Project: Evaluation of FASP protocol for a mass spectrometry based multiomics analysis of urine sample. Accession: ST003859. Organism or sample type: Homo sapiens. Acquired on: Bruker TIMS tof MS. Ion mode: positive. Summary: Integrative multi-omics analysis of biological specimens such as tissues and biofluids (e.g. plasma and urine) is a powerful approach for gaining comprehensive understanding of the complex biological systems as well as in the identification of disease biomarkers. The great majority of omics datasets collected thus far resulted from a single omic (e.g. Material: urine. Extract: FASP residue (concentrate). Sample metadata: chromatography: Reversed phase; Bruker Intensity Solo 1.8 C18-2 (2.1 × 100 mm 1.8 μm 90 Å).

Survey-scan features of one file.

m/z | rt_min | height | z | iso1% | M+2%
379.1332 | 5.97 | 3.5e3 | 2 | 24 | -
83.0485 | 5.97 | 3.2e3 | - | - | -
921.3841 | 5.97 | 2.9e3 | 2 | 87 | -
428.1152 | 5.97 | 2.8e3 | - | - | -
275.1206 | 5.97 | 2.5e3 | - | - | -
321.1780 | 5.97 | 2.4e3 | - | - | -
267.1314 | 5.98 | 8.9e3 | - | - | -
130.0485 | 5.98 | 7.5e3 | - | - | -
417.0989 | 5.98 | 4.6e3 | 1 | 21 | -
333.0719 | 5.98 | 4.2e3 | - | - | -
385.7257 | 5.98 | 4.2e3 | 2 | 46 | -
281.1470 | 5.98 | 4.1e3 | - | - | -
342.2358 | 5.98 | 3.5e3 | - | - | -
282.1139 | 5.98 | 3.4e3 | - | - | -
771.3754 | 5.98 | 3.0e3 | 2 | 93 | -
516.2031 | 5.98 | 2.3e3 | - | - | -
343.1099 | 5.98 | 2.2e3 | - | - | -
303.0929 | 5.98 | 2.2e3 | - | - | -
201.0311 | 5.99 | 6.7e3 | - | - | -
318.1631 | 5.99 | 6.4e3 | 1 | 22 | -
506.1476 | 5.99 | 3.6e3 | 1 | 33 | -
263.1001 | 5.99 | 3.6e3 | - | - | -
883.9128 | 5.99 | 3.4e3 | 2 | 71 | -
395.1519 | 5.99 | 2.4e3 | - | - | -
705.3304 | 5.99 | 2.4e3 | 2 | 86 | -
197.0539 | 6.00 | 9.6e3 | - | - | -
551.2290 | 6.00 | 3.6e3 | 1 | 36 | -
193.0700 | 6.00 | 2.9e3 | - | - | -
120.0432 | 6.01 | 9.7e3 | - | - | -
376.1202 | 6.01 | 3.1e3 | 1 | 29 | -
94.0280 | 6.01 | 2.8e3 | - | - | -
511.1742 | 6.01 | 2.6e3 | - | - | -
883.6624 | 6.01 | 2.6e3 | 2 | 116 | -
187.1061 | 6.01 | 2.5e3 | - | - | -
520.1511 | 6.01 | 2.4e3 | - | - | -
300.1524 | 6.02 | 5.9e3 | - | - | -
826.8904 | 6.02 | 4.7e3 | 2 | 79 | -
267.1047 | 6.02 | 2.6e3 | - | - | -
381.0759 | 6.02 | 2.2e3 | - | - | -
376.1680 | 6.03 | 9.3e3 | - | - | -
286.1372 | 6.03 | 7.1e3 | 1 | 20 | -
353.1673 | 6.03 | 6.2e3 | - | - | -
215.1007 | 6.03 | 5.8e3 | - | - | -
283.1265 | 6.03 | 4.0e3 | - | - | -
231.1321 | 6.03 | 3.4e3 | - | - | -
151.0563 | 6.03 | 3.4e3 | - | - | -
453.1830 | 6.03 | 2.7e3 | 1 | 36 | -
153.0531 | 6.03 | 2.5e3 | - | - | -
361.1095 | 6.03 | 2.4e3 | - | - | -
289.0864 | 6.04 | 7.2e3 | 1 | 17 | -
338.1313 | 6.04 | 6.2e3 | 1 | 24 | -
262.1081 | 6.04 | 5.5e3 | - | - | -
237.1215 | 6.04 | 3.9e3 | - | - | -
323.1180 | 6.04 | 3.5e3 | - | - | -
313.6762 | 6.04 | 3.0e3 | - | - | -
245.0774 | 6.04 | 3.0e3 | - | - | -
269.1470 | 6.04 | 2.8e3 | - | - | -
227.1370 | 6.04 | 2.6e3 | - | - | -
141.0534 | 6.04 | 2.4e3 | - | - | -
675.2562 | 6.04 | 2.2e3 | 1 | 43 | -
265.1156 | 6.04 | 2.1e3 | - | - | -
714.3367 | 6.04 | 2.1e3 | 2 | 61 | -
543.2003 | 6.05 | 7.3e3 | 2 | 55 | -
197.0904 | 6.05 | 5.2e3 | - | - | -
211.1058 | 6.05 | 4.8e3 | - | - | -
572.9995 | 6.06 | 5.9e3 | 3 | 86 | -
313.1117 | 6.06 | 4.2e3 | 1 | 19 | 25
782.8572 | 6.06 | 3.5e3 | 2 | 74 | -
196.0935 | 6.06 | 2.6e3 | - | - | -
277.1139 | 6.07 | 1.1e4 | 1 | 18 | -
328.1363 | 6.07 | 5.8e3 | 1 | 23 | -
398.1890 | 6.07 | 5.3e3 | 1 | 18 | -
162.0396 | 6.07 | 3.5e3 | - | - | -
225.1215 | 6.07 | 3.5e3 | - | - | -
254.1476 | 6.07 | 3.5e3 | - | - | -
100.0748 | 6.07 | 3.4e3 | - | - | -
771.5609 | 6.07 | 2.3e3 | - | - | -
294.0808 | 6.07 | 2.1e3 | - | - | -
369.0783 | 6.08 | 8.8e3 | 1 | 20 | -
209.1267 | 6.08 | 7.9e3 | 1 | 13 | -
317.0839 | 6.08 | 3.5e3 | - | - | -
710.6035 | 6.08 | 2.9e3 | - | - | -
345.0783 | 6.08 | 2.6e3 | - | - | -
174.1110 | 6.08 | 2.6e3 | - | - | -
300.1784 | 6.08 | 2.3e3 | - | - | -
167.1163 | 6.08 | 2.3e3 | - | - | -
169.0482 | 6.09 | 1.1e4 | 1 | 8 | -
367.0603 | 6.09 | 8.5e3 | 1 | 20 | -
368.1384 | 6.09 | 2.7e3 | - | - | -
327.0682 | 6.09 | 2.1e3 | - | - | -
311.1577 | 6.11 | 3.9e3 | - | - | -
355.1833 | 6.11 | 2.4e3 | - | - | -
287.1577 | 6.12 | 5.0e3 | - | - | -
245.1842 | 6.12 | 4.7e3 | - | - | -
130.1580 | 6.12 | 4.2e3 | - | - | -
372.0894 | 6.12 | 2.4e3 | - | - | -
352.0996 | 6.13 | 8.5e3 | 1 | 21 | -
754.8654 | 6.13 | 8.4e3 | 2 | 79 | -
176.0361 | 6.13 | 7.4e3 | - | - | -
711.3461 | 6.13 | 3.3e3 | 2 | 44 | -
